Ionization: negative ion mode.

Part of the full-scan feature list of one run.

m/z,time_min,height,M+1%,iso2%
404.704,18.13,4.7e1,-,-
586.559,18.13,4.5e1,-,-
670.501,18.13,4.3e1,-,-
365.707,18.21,4.9e1,-,-
250.935,18.28,4.4e1,-,-
452.660,18.31,4.2e1,-,-
248.929,18.48,5.1e1,-,-
250.932,18.50,5.7e1,-,-
361.712,18.50,4.8e1,-,-
362.713,18.59,5.7e1,-,-
246.928,18.59,5.5e1,-,-
307.779,18.86,5.6e1,-,-
362.705,18.88,4.3e1,-,-
301.776,18.91,4.8e1,-,-
300.780,18.94,5.6e1,-,-
248.932,18.96,5.8e1,-,-
122.965,18.98,4.6e1,-,-
305.778,19.15,6.7e1,-,-
307.771,19.34,5.4e1,-,-
306.779,19.42,7.8e1,-,-
